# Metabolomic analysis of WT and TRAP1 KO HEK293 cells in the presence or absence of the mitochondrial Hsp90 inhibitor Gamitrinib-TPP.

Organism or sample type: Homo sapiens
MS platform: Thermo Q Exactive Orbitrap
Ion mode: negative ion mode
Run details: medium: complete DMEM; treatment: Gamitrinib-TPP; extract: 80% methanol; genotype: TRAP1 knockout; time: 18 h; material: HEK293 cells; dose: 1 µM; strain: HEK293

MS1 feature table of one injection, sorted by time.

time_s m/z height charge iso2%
604 274.040 3.8e4 - -
604 270.024 3.6e4 - -
604 398.120 3.0e4 - -
605 162.049 2.2e5 1 -
605 132.030 1.6e5 - -
605 447.120 1.3e5 - -
605 349.162 1.2e5 - -
605 83.014 8.2e4 - -
605 381.091 7.9e4 - -
605 462.097 7.0e4 - -
605 387.099 6.4e4 - -
605 392.129 4.4e4 - -
605 132.067 4.0e4 - -
605 283.069 4.0e4 - -
605 221.012 3.3e4 - -
605 311.099 3.2e4 - -
605 203.104 3.2e4 - -
605 255.072 2.8e4 - -
607 290.088 2.3e5 - -
607 463.094 2.0e5 1 -
607 152.044 1.5e5 - -
607 161.057 1.1e5 - -
607 269.088 8.2e4 - -
607 518.168 7.9e4 - -
607 304.028 7.7e4 - -
607 198.049 7.2e4 - -
607 147.030 6.3e4 - -
607 245.114 4.8e4 - -
607 209.067 4.5e4 - -
607 458.147 4.3e4 - -
607 81.035 4.3e4 - -
607 154.995 2.7e4 - -
607 124.007 2.7e4 - -
608 365.117 3.1e5 - -
608 125.024 3.0e5 - -
608 361.007 2.1e5 - -
608 299.088 1.7e5 - -
608 342.120 1.7e5 1 -
608 282.034 1.5e5 - -
608 135.045 1.2e5 - -
608 162.041 1.2e5 - -
608 589.219 9.9e4 - -
608 91.029 8.3e4 - -
608 305.096 7.9e4 - -
608 452.139 6.8e4 - -
608 215.092 6.3e4 - -
608 341.072 5.8e4 - -
608 150.049 5.7e4 - -
608 676.329 4.5e4 - -
608 140.994 3.9e4 - -
608 159.041 3.9e4 - -
608 159.030 3.8e4 - -
608 417.188 3.3e4 - -
608 401.076 3.2e4 - -
608 438.984 3.1e4 - -
608 442.168 2.7e4 - -
608 162.031 2.5e4 - -
609 188.021 2.9e5 - -
609 131.046 2.3e5 - -
609 311.110 1.1e5 - -
609 131.059 9.4e4 - -
609 89.027 8.2e4 - -
609 221.025 7.2e4 - -
609 545.253 6.8e4 - -
609 435.108 5.4e4 - -
610 228.039 1.5e5 - -
610 242.080 1.2e5 - -
610 387.165 8.8e4 - -
610 392.201 8.1e4 - -
610 567.237 7.8e4 - -
610 360.011 5.9e4 - -
610 698.312 5.0e4 - -
610 166.039 4.9e4 - -
610 115.023 4.8e4 - -
610 127.004 4.5e4 - -
610 284.111 4.5e4 - -
610 178.994 4.2e4 - -
610 107.035 3.5e4 - -
610 375.087 3.2e4 - -
611 112.052 1.7e5 - -
611 261.132 1.5e5 - -
611 179.048 1.5e5 - -
611 190.018 9.2e4 - -
611 577.207 8.4e4 - -
611 222.062 7.5e4 - -
611 118.041 6.2e4 - -
611 151.061 4.0e4 - -
611 268.067 3.8e4 - -
611 136.007 3.0e4 - -
613 118.046 2.9e5 - -
613 118.045 1.2e5 - -
613 124.004 9.9e4 - -
613 241.082 9.3e4 - -
613 118.044 8.1e4 - -
613 216.013 5.3e4 - -
613 440.127 5.3e4 - -
613 120.032 4.0e4 - -
614 323.079 2.8e5 - -
614 424.154 2.8e5 - -
614 117.056 2.1e5 - -
614 287.076 1.2e5 - -
614 259.005 1.1e5 - -
614 322.083 8.7e4 - -
614 130.057 4.4e4 - -
614 111.031 3.9e4 - -
614 291.028 3.7e4 - -
615 97.029 1.1e5 - -
615 305.104 1.1e5 - -
615 156.067 9.8e4 - -
615 74.530 9.6e4 - -
615 506.156 6.0e4 - -
615 565.196 4.9e4 - -
615 207.051 3.2e4 - -
616 135.045 1.3e5 - -
616 118.058 1.2e5 - -
616 205.052 1.1e5 - -
616 546.172 8.6e4 - -
616 133.014 7.4e4 - -
616 249.120 6.9e4 - -
616 376.091 6.9e4 - -
616 293.084 6.9e4 - -
616 226.065 5.1e4 - -
616 133.992 4.9e4 - -
616 858.944 3.9e4 - -
616 272.099 3.4e4 - -
617 298.132 2.6e5 - -
617 353.106 2.0e5 - -
617 298.100 1.7e5 - -
617 154.087 1.5e5 - -
617 260.094 9.1e4 - -
617 203.029 7.7e4 - -
617 126.905 6.1e4 - -
617 191.056 4.7e4 - -
617 88.043 4.7e4 - -
617 136.052 4.6e4 - -
617 494.145 4.5e4 - -
617 162.077 3.7e4 - -
617 329.061 3.5e4 - -
619 307.114 2.9e5 1 -
619 412.143 1.5e5 - -
619 232.065 8.0e4 - -
619 121.039 7.7e4 - -
619 276.040 7.6e4 - -
619 202.083 6.2e4 - -
619 298.250 6.1e4 - -
619 430.156 5.9e4 - -
619 214.039 5.8e4 - -
619 460.165 4.8e4 - -
619 369.079 3.9e4 - -
620 282.057 3.0e5 1 -
620 268.104 2.5e5 - -
620 216.028 1.3e5 - -
620 179.065 1.2e5 - -
620 263.114 7.4e4 - -
620 239.040 6.0e4 - -
620 238.010 5.8e4 - -
620 400.131 5.2e4 - -
620 186.038 5.0e4 - -
620 151.026 4.8e4 - -
620 196.028 4.4e4 - -
620 141.013 4.4e4 - -
620 260.063 4.4e4 - -
620 209.054 3.8e4 - -
620 127.076 3.7e4 - -
620 238.994 3.4e4 - -
620 88.038 3.4e4 - -
621 176.010 2.4e5 - -
621 341.094 2.1e5 - -
621 170.043 1.4e5 - -
621 221.067 8.9e4 - -
621 191.067 7.9e4 - -
621 118.059 6.4e4 - -
621 275.065 5.3e4 - -
621 298.031 5.1e4 - -
621 385.975 3.4e4 - -
622 155.059 1.6e5 - -
622 331.113 1.1e5 - -
622 154.056 1.1e5 - -
622 364.060 9.9e4 - -
622 423.097 7.6e4 - -
622 178.007 7.2e4 - -
622 281.073 5.6e4 - -
622 377.106 5.6e4 - -
622 137.987 4.6e4 - -
622 326.091 4.6e4 - -
622 309.132 4.5e4 - -
622 119.031 4.3e4 - -
622 363.076 4.1e4 - -
622 202.033 3.6e4 - -
622 181.010 3.1e4 - -
622 110.072 3.0e4 - -
623 236.065 3.0e5 - -
623 118.055 1.6e5 - -
623 182.032 1.0e5 - -
623 293.016 8.9e4 - -
623 154.056 8.7e4 - -
623 304.039 5.8e4 - -
623 187.061 4.9e4 - -
623 318.068 4.9e4 - -
623 239.140 3.5e4 - -
